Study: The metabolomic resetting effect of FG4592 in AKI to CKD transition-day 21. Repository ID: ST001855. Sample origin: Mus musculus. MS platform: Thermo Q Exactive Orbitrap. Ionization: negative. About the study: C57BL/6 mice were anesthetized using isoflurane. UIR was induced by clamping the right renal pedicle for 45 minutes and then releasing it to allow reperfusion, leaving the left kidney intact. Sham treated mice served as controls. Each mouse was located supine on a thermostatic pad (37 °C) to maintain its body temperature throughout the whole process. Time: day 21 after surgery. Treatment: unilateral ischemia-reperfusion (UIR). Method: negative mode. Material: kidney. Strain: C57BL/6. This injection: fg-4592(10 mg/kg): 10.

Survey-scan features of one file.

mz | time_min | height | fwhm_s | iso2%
333.008 | 8.54 | 6.0e5 | 4 | 4
164.071 | 8.54 | 5.1e5 | 35 | -
210.113 | 8.55 | 4.7e4 | 5 | -
387.239 | 8.55 | 4.3e4 | 8 | -
150.000 | 8.56 | 2.9e4 | 5 | -
167.836 | 8.56 | 2.5e4 | 32 | -
284.079 | 8.56 | 3.3e5 | 3 | -
514.325 | 8.56 | 9.2e4 | 3 | -
487.306 | 8.56 | 7.7e4 | 3 | 31
152.045 | 8.56 | 2.6e4 | 5 | -
94.028 | 8.57 | 2.4e4 | 43 | -
401.219 | 8.59 | 3.2e4 | 9 | -
149.987 | 8.59 | 2.5e4 | 45 | -
363.019 | 8.61 | 1.7e5 | 4 | -
116.070 | 8.62 | 4.9e5 | 2 | -
228.160 | 8.62 | 4.6e4 | 12 | -
123.027 | 8.62 | 4.2e4 | 502 | -
198.113 | 8.62 | 3.9e4 | 6 | -
349.003 | 8.62 | 2.7e4 | 3 | -
130.050 | 8.63 | 2.3e5 | 19 | -
129.018 | 8.63 | 2.0e5 | 146 | -
134.046 | 8.63 | 4.6e5 | 6 | -
169.833 | 8.63 | 2.5e4 | 30 | -
135.970 | 8.64 | 2.3e5 | 11 | -
355.140 | 8.64 | 1.9e5 | 4 | -
173.117 | 8.65 | 9.9e4 | 47 | -
627.410 | 8.66 | 4.0e4 | 3 | -
600.391 | 8.66 | 2.4e4 | 3 | -
415.198 | 8.67 | 5.2e4 | 7 | -
127.002 | 8.70 | 2.3e4 | 70 | -
122.023 | 8.71 | 4.8e5 | 128 | -
137.023 | 8.71 | 3.0e5 | 27 | -
381.102 | 8.71 | 7.2e4 | 4 | -
273.171 | 8.71 | 7.1e4 | 14 | -
309.102 | 8.71 | 2.6e4 | 8 | -
162.981 | 8.72 | 3.4e4 | 56 | -
209.118 | 8.72 | 3.0e4 | 12 | -
125.899 | 8.72 | 2.6e4 | 10 | -
242.140 | 8.72 | 2.5e4 | 5 | -
373.151 | 8.73 | 3.2e4 | 4 | -
225.007 | 8.73 | 2.6e4 | 3 | -
116.070 | 8.73 | 5.3e5 | 2 | -
188.034 | 8.74 | 3.4e4 | 10 | -
404.105 | 8.74 | 3.3e4 | 71 | -
224.056 | 8.74 | 3.1e4 | 5 | -
371.245 | 8.75 | 4.2e4 | 7 | -
250.018 | 8.75 | 2.5e4 | 51 | -
150.041 | 8.75 | 2.8e4 | 12 | -
117.018 | 8.77 | 2.7e5 | 20 | -
433.228 | 8.77 | 3.3e4 | 10 | -
269.140 | 8.77 | 3.0e4 | 20 | -
116.070 | 8.78 | 5.5e5 | 3 | -
405.205 | 8.78 | 6.2e4 | 18 | -
469.154 | 8.78 | 3.1e4 | 10 | -
152.045 | 8.78 | 2.9e4 | 36 | -
183.102 | 8.78 | 2.8e4 | 13 | -
277.145 | 8.78 | 2.4e4 | 30 | -
155.009 | 8.78 | 2.4e4 | 32 | -
138.889 | 8.78 | 2.4e4 | 10 | -
134.046 | 8.79 | 5.3e5 | 9 | -
145.049 | 8.79 | 1.3e5 | 331 | -
151.025 | 8.79 | 2.9e5 | 6 | -
432.224 | 8.79 | 1.5e5 | 10 | -
198.113 | 8.79 | 4.2e4 | 7 | -
291.001 | 8.79 | 3.5e4 | 4 | -
277.120 | 8.79 | 2.9e4 | 3 | -
370.232 | 8.80 | 1.6e5 | 15 | -
313.098 | 8.80 | 3.3e4 | 7 | -
323.125 | 8.80 | 3.0e4 | 4 | -
135.893 | 8.82 | 2.3e5 | 74 | -
136.033 | 8.84 | 1.0e5 | 429 | -
132.065 | 8.84 | 2.6e4 | 8 | -
136.890 | 8.84 | 5.7e5 | 90 | -
191.068 | 8.84 | 5.7e5 | 4 | -
464.183 | 8.84 | 4.6e4 | 22 | -
243.160 | 8.84 | 3.4e4 | 24 | -
255.114 | 8.84 | 3.3e4 | 6 | -
125.899 | 8.84 | 3.3e4 | 7 | -
423.033 | 8.84 | 3.1e4 | 3 | -
116.070 | 8.85 | 5.6e5 | 15 | -
134.046 | 8.85 | 5.2e5 | 11 | -
117.018 | 8.85 | 3.0e5 | 5 | -
229.144 | 8.85 | 4.8e4 | 16 | -
286.166 | 8.87 | 4.6e4 | 6 | -
136.015 | 8.87 | 2.6e4 | 4 | -
274.112 | 8.88 | 3.7e4 | 6 | -
260.096 | 8.88 | 2.7e4 | 2 | -
141.054 | 8.88 | 2.4e4 | 22 | -
141.922 | 8.89 | 6.0e4 | 6 | -
126.030 | 8.91 | 1.4e5 | 80 | -
414.214 | 8.91 | 4.6e4 | 5 | -
343.224 | 8.91 | 3.4e4 | 4 | -
125.899 | 8.91 | 2.4e4 | 4 | -
280.065 | 8.91 | 2.4e4 | 2 | -
309.171 | 8.92 | 3.0e4 | 10 | -
431.229 | 8.92 | 2.4e4 | 15 | -
227.128 | 8.94 | 9.5e4 | 20 | -
300.182 | 8.94 | 9.0e4 | 9 | -
253.145 | 8.94 | 4.2e4 | 9 | -
275.187 | 8.94 | 2.4e4 | 6 | -
200.128 | 8.95 | 7.6e4 | 5 | -
361.202 | 8.95 | 4.8e4 | 4 | -
277.146 | 8.95 | 3.6e4 | 15 | -
270.171 | 8.95 | 3.2e4 | 8 | -
222.113 | 8.96 | 5.0e4 | 4 | -
986.515 | 8.96 | 3.3e4 | 5 | -
387.239 | 8.96 | 2.9e4 | 6 | -
141.922 | 8.96 | 1.3e5 | 4 | -
273.135 | 8.96 | 2.7e4 | 7 | -
181.086 | 8.97 | 5.2e4 | 9 | -
337.039 | 8.97 | 4.0e4 | 6 | -
305.161 | 8.97 | 3.5e4 | 3 | -
125.899 | 8.97 | 2.9e4 | 10 | -
363.178 | 8.97 | 2.8e4 | 10 | -
175.959 | 8.97 | 2.4e4 | 12 | -
243.124 | 8.98 | 6.6e4 | 7 | -
164.926 | 8.98 | 3.7e4 | 44 | -
377.086 | 8.98 | 3.0e4 | 36 | -
298.166 | 8.99 | 3.4e4 | 6 | -
275.097 | 8.99 | 2.6e4 | 28 | -
313.120 | 9.00 | 6.0e5 | 8 | -
134.046 | 9.00 | 4.9e5 | 8 | -
163.003 | 9.00 | 2.5e4 | 26 | -
457.165 | 9.01 | 2.9e4 | 3 | -
145.069 | 9.01 | 2.4e4 | 4 | -
357.240 | 9.01 | 4.0e5 | 4 | -
130.050 | 9.01 | 2.8e5 | 41 | -
420.236 | 9.01 | 2.2e5 | 4 | -
382.134 | 9.01 | 1.2e5 | 4 | -
267.106 | 9.01 | 4.9e4 | 3 | -
242.943 | 9.01 | 4.3e4 | 84 | -
393.217 | 9.01 | 3.9e4 | 5 | -
986.692 | 9.01 | 3.9e4 | 5 | -
239.119 | 9.01 | 2.5e4 | 3 | -
402.996 | 9.01 | 2.4e4 | 19 | -
409.224 | 9.02 | 3.4e4 | 2 | -
141.066 | 9.02 | 2.6e4 | 2 | -
151.025 | 9.03 | 2.9e5 | 11 | -
125.034 | 9.03 | 2.5e5 | 247 | -
220.082 | 9.03 | 2.5e4 | 10 | -
224.129 | 9.04 | 1.2e5 | 5 | -
986.633 | 9.04 | 4.2e4 | 3 | -
343.213 | 9.04 | 3.0e4 | 10 | -
257.176 | 9.04 | 2.3e4 | 21 | -
208.054 | 9.04 | 2.3e4 | 36 | -
148.006 | 9.04 | 4.9e4 | 14 | -
375.131 | 9.04 | 4.8e4 | 4 | -
411.108 | 9.04 | 2.4e4 | 3 | -
126.029 | 9.05 | 1.2e5 | 15 | -
196.024 | 9.05 | 2.4e4 | 7 | -
326.018 | 9.07 | 3.5e4 | 20 | -
189.041 | 9.07 | 2.7e4 | 14 | -
155.034 | 9.07 | 2.4e4 | 5 | -
151.025 | 9.08 | 2.8e5 | 10 | -
116.070 | 9.09 | 5.5e5 | 3 | -
136.998 | 9.09 | 2.3e5 | 62 | -
174.055 | 9.09 | 5.8e4 | 5 | -
241.054 | 9.09 | 3.4e4 | 4 | -
117.018 | 9.10 | 2.7e5 | 14 | -
401.088 | 9.10 | 4.5e4 | 5 | -
337.039 | 9.10 | 2.5e4 | 5 | -
244.985 | 9.11 | 1.5e5 | 12 | -
349.003 | 9.11 | 1.1e5 | 4 | -
414.214 | 9.11 | 4.2e4 | 4 | -
316.213 | 9.11 | 3.8e4 | 9 | -
150.000 | 9.11 | 2.6e4 | 16 | -
240.994 | 9.12 | 4.2e4 | 3 | -
180.988 | 9.13 | 7.5e4 | 13 | -
406.022 | 9.13 | 2.8e4 | 5 | -
116.070 | 9.15 | 5.4e5 | 3 | -
118.050 | 9.15 | 2.3e5 | 49 | -
447.188 | 9.15 | 3.6e4 | 7 | -
245.049 | 9.16 | 3.0e4 | 3 | -
465.145 | 9.17 | 3.3e5 | 4 | -
341.115 | 9.17 | 5.7e4 | 7 | -
116.024 | 9.17 | 2.5e4 | 15 | -
294.139 | 9.19 | 4.5e4 | 3 | -
125.899 | 9.19 | 3.1e4 | 5 | -
130.058 | 9.19 | 2.4e4 | 12 | -
369.229 | 9.20 | 4.1e5 | 7 | -
150.049 | 9.20 | 2.4e4 | 8 | -
116.070 | 9.20 | 5.9e5 | 2 | -
117.018 | 9.22 | 2.9e5 | 29 | -
337.039 | 9.22 | 6.0e4 | 4 | -
269.140 | 9.22 | 4.4e4 | 5 | -
141.066 | 9.23 | 2.5e4 | 19 | -
342.138 | 9.24 | 6.7e4 | 4 | -
116.070 | 9.24 | 5.7e5 | 10 | -
450.179 | 9.24 | 3.1e4 | 7 | -
208.097 | 9.24 | 2.6e4 | 42 | -
446.969 | 9.24 | 2.6e4 | 25 | -
136.998 | 9.25 | 2.4e5 | 6 | -
125.899 | 9.25 | 2.8e4 | 3 | -
349.003 | 9.26 | 2.8e5 | 5 | -
286.095 | 9.26 | 6.1e4 | 4 | -
371.135 | 9.26 | 3.6e4 | 5 | -
347.244 | 9.26 | 3.4e4 | 7 | -
144.065 | 9.26 | 2.2e5 | 53 | -
222.113 | 9.26 | 1.1e5 | 4 | -
146.907 | 9.27 | 4.4e4 | 41 | -
